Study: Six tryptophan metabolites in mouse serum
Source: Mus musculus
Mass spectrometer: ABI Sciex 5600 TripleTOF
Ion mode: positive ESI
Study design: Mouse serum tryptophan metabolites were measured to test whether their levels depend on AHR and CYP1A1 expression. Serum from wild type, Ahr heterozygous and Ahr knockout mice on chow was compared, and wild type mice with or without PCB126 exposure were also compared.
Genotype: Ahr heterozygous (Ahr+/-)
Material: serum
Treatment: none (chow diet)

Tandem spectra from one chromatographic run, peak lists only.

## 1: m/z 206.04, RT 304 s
mz,intensity
160.0954,100

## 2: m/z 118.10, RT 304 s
mz,intensity
55.9333,21
58.0654,100
59.0739,25
71.9292,22
72.9379,48
89.9396,19

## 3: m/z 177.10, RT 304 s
mz,intensity
55.9361,51
72.9390,38
77.0397,7
81.0683,5
89.9377,10
91.0489,15
93.0300,15
96.9653,20
117.9363,17
135.9276,27
149.0251,100
159.0825,7
159.1003,20
160.0668,7

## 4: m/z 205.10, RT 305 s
mz,intensity
72.9393,7
115.0518,74
117.0634,35
118.0633,71
143.0715,19
144.0796,39
146.0592,39
158.9873,41
159.0905,20
186.9747,100

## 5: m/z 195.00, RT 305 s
mz,intensity
79.0554,35
91.0592,22
93.0671,30
105.0692,52
107.0443,32
121.0657,52
131.0881,13
135.0369,9
135.0828,9
149.0756,10
149.0928,29
163.0838,100
177.0888,78

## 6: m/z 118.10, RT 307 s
mz,intensity
55.9348,16
58.0652,100
59.0719,24
59.9303,5
71.9294,13
72.9371,64
89.9392,7
100.9430,5

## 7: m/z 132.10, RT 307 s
mz,intensity
50.0147,10
51.0218,34
55.9365,12
71.9300,19
72.9364,20
73.9388,16
77.0383,100
78.0305,4
86.0948,7
89.9404,19
90.0541,6
90.9030,84
90.9382,13
104.0490,38
105.0325,11
113.9580,10

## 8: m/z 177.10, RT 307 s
mz,intensity
55.9314,24
65.0390,45
72.9332,16
72.9395,33
72.9482,11
89.9373,12
91.0528,18
93.0320,30
117.0344,27
117.9355,41
121.0239,31
132.0746,22
145.0283,72
145.0377,23
149.0226,100
149.0679,15
158.9660,16
160.0706,32

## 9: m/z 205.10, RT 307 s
mz,intensity
117.0519,6
118.0659,13
142.0612,21
143.0694,10
143.0839,28
144.0762,14
146.0576,32
149.0209,21
186.9678,32
188.0691,100

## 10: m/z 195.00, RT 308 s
mz,intensity
58.0677,14
77.0392,16
120.0551,10
121.0707,30
136.0443,32
137.0620,11
149.0730,100
163.0758,81
177.0896,97

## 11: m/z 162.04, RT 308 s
mz,intensity
55.9353,5
70.0646,10
70.0681,10
73.0285,100
98.9604,14
116.0671,15
116.0796,5
134.0635,12
144.0632,8

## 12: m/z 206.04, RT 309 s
mz,intensity
73.0254,50
132.0518,100
188.0279,40
189.0765,40

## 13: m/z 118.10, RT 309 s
mz,intensity
55.9346,16
58.0644,100
59.0727,25
71.9296,17
72.9364,51
76.9299,8
89.9396,15

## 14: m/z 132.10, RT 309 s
mz,intensity
50.0148,13
51.0236,31
55.9331,8
62.9303,7
71.9307,8
72.9353,52
73.9381,12
77.0380,68
86.0944,40
89.9382,15
90.9023,100
90.9395,20
103.9583,13
104.0474,24
105.0323,21
113.9628,6

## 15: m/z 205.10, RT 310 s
mz,intensity
81.0708,9
118.0678,45
130.9212,47
144.0833,75
146.0603,100
149.0239,38
188.0666,43

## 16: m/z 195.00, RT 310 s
mz,intensity
56.9416,27
136.0451,42
149.0727,100
177.0950,12

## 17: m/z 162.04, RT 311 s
mz,intensity
70.0633,15
73.0273,100
99.9718,6
116.0680,38
146.0920,7

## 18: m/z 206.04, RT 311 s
mz,intensity
91.0529,29
119.0720,100

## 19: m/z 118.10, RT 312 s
mz,intensity
55.9349,12
58.0652,100
59.0723,33
71.9290,21
72.9364,55
76.9298,5
89.9413,25

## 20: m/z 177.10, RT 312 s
mz,intensity
55.9340,56
56.9400,28
65.0354,24
72.9375,38
93.0702,14
94.8990,50
96.9601,100
115.0509,8
117.9378,64
135.9251,17
149.0165,45
149.0280,82
158.9608,37
160.0705,28

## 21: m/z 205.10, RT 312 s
mz,intensity
55.9321,12
91.0495,39
115.0653,65
118.0672,75
130.0667,19
140.0537,19
146.0583,100
149.0318,40
186.9718,44
188.0686,67

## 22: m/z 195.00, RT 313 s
mz,intensity
107.0450,9
149.0766,100
163.0768,23
177.0946,36

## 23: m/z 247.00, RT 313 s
mz,intensity
85.0313,61
143.8604,79
199.0235,93
228.9777,100

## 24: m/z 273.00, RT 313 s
mz,intensity
227.0870,75
227.1370,100

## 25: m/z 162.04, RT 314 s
mz,intensity
58.9433,9
70.0637,16
73.0283,100
98.9612,5
116.0713,56
144.0641,24

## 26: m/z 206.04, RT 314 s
mz,intensity
84.9578,45
145.0861,59
160.0971,92
188.1054,100

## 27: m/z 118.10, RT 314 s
mz,intensity
55.9327,18
58.0640,100
59.0727,31
71.9285,24
72.9362,55
89.9398,13

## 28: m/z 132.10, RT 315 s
mz,intensity
50.0140,5
51.0227,17
55.9348,7
62.9283,7
71.9297,10
72.9371,28
73.9374,12
77.0393,48
86.0974,7
89.9368,6
90.9026,100
90.9444,13
107.0238,6
114.9600,5

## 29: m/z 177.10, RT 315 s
mz,intensity
55.9340,10
72.9361,58
91.0514,20
94.8987,43
96.9562,10
96.9638,13
112.9687,15
118.0843,30
121.0338,45
127.0538,23
128.9566,39
135.9230,32
149.0269,100

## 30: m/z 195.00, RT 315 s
mz,intensity
55.0578,17
93.0674,14
135.0459,61
149.0765,68
163.0739,100
165.0737,29

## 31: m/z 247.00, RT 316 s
mz,intensity
247.0260,16
247.0459,59
247.0778,55
247.0954,64
247.1238,75
247.1419,100

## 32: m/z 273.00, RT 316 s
mz,intensity
227.0752,100
255.1044,42

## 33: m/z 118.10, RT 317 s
mz,intensity
55.9339,20
58.0649,100
59.0733,22
71.9284,19
72.9372,62
76.9314,9
89.9378,28

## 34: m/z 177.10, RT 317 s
mz,intensity
55.9340,20
59.9308,25
65.0345,35
72.9342,18
72.9458,18
84.9616,20
94.9010,10
96.9641,34
117.0518,6
117.9339,29
121.0290,50
131.0810,25
135.9281,13
149.0203,100

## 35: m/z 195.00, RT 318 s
mz,intensity
72.9361,13
93.0693,8
135.0375,18
149.0600,100
149.0823,10
149.1133,10
163.0733,15
177.0609,31

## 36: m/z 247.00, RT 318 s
mz,intensity
127.0337,100
229.0882,67

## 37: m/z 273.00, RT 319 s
mz,intensity
157.9919,24
162.9868,18
169.0259,25
189.0539,26
213.0974,42
213.9751,28
227.0747,100

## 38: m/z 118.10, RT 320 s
mz,intensity
55.9340,19
58.0647,100
59.0717,29
71.9294,24
72.9363,50
76.9315,7
89.9405,17

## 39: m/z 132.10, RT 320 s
mz,intensity
50.0151,10
51.0223,11
55.9342,18
69.0697,16
71.9292,18
72.9363,39
73.9359,23
77.0376,42
86.0935,44
89.9369,6
90.9039,100
90.9382,16
105.0340,4
113.9595,16

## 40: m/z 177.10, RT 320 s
mz,intensity
55.9344,25
65.0376,18
71.9295,12
72.9368,100
96.9635,22
131.8937,34
135.9151,77
149.0173,9
149.0267,64
158.9607,18
160.0775,56

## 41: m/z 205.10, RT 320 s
mz,intensity
55.0551,45
55.9326,6
83.0534,34
100.9167,8
101.0569,85
111.0461,71
115.0569,24
118.0682,57
130.9271,69
143.0682,18
146.0634,100
149.0239,28
187.0991,21
188.0714,94

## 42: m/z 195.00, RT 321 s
mz,intensity
65.0357,8
108.0587,20
121.0783,48
149.0731,60
163.0747,100

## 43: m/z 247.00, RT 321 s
mz,intensity
130.0610,17
156.8750,18
202.1100,21
246.9997,100

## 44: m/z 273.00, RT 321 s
mz,intensity
55.9347,5
97.0716,7
105.0304,7
120.9689,11
134.9899,26
137.0067,6
138.9841,9
165.0014,26
165.0342,5
177.0077,13
180.9916,10
191.0157,13
195.0072,52
230.1324,11
237.0194,69
255.0297,100

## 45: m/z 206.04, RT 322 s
mz,intensity
73.0278,12
77.0385,6
160.0947,100
160.1221,27
176.0725,57
189.0734,49

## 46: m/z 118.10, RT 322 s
mz,intensity
55.9344,22
58.0647,100
59.0725,28
59.0823,4
59.9297,9
71.9280,29
72.9369,55
89.9375,15

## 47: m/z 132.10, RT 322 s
mz,intensity
51.0229,13
55.9333,21
62.9299,9
71.9332,6
72.9381,35
73.9376,21
77.0428,28
86.0947,7
89.9421,10
90.9033,100
90.9388,19
104.0485,21
113.9571,12

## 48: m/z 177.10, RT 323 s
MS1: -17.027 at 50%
mz,intensity
55.9331,17
71.9282,7
72.9366,23
72.9452,10
91.0537,46
94.9013,19
96.9609,11
100.9478,12
115.0549,16
117.9408,12
121.0336,17
121.0662,21
135.9273,31
149.0214,100

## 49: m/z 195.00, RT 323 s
mz,intensity
77.0342,16
93.0724,61
107.0879,19
121.0600,20
136.0471,100
149.0737,33
163.0765,12
163.0855,23

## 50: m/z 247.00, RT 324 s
mz,intensity
115.0817,100

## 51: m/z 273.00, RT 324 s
mz,intensity
139.0005,6
170.1142,14
180.9934,51
195.0071,8
199.1068,23
237.0213,17
237.0317,100
255.0245,78
